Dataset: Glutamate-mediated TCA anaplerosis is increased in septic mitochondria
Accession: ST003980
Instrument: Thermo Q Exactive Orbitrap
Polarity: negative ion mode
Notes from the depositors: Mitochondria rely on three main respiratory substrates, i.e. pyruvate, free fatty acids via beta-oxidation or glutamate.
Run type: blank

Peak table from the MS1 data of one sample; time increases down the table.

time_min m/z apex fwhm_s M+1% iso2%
0.77 88.004 1.0e6 2 - -
0.77 96.960 7.3e5 2 - -
0.77 102.020 4.6e5 2 - -
0.77 113.000 3.8e5 2 - -
0.79 207.010 2.9e6 9 - -
0.79 235.005 2.7e5 8 - -
0.80 164.999 2.5e6 10 - -
0.80 192.994 1.4e6 9 4 -
0.80 235.041 3.7e5 5 - -
0.80 176.999 1.8e5 10 - -
0.81 256.992 9.2e5 8 - -
0.81 178.978 6.6e5 8 - -
0.81 150.983 4.4e5 8 - -
0.81 134.865 4.4e5 9 - -
0.81 134.866 3.0e5 8 - -
0.81 242.977 2.9e5 8 - -
0.81 285.024 2.3e5 10 - -
0.81 136.863 2.1e5 9 - -
0.81 299.003 2.1e5 8 - -
0.82 221.853 2.1e5 7 - -
0.83 219.856 2.0e5 7 - -
0.84 271.008 4.3e5 8 - -
0.86 205.840 1.8e5 7 - -
0.87 197.809 2.4e6 6 2 44
0.87 195.812 1.8e6 6 - -
0.87 160.842 6.2e5 7 - -
0.87 162.840 5.5e5 7 - -
0.87 201.803 2.3e5 5 - -
0.87 164.837 1.7e5 7 - -
0.88 177.845 2.2e5 7 - -
0.88 249.021 2.1e5 10 - -
0.88 179.842 2.0e5 7 - -
0.88 207.837 1.7e5 6 - -
0.88 122.895 1.7e5 7 - -
0.89 94.993 4.1e5 34 - -
0.97 261.018 3.6e5 16 - -
0.98 223.021 1.2e6 9 7 -
0.98 387.027 3.2e5 6 11 -
0.98 209.005 2.2e5 11 - -
0.98 373.012 1.7e5 7 - -
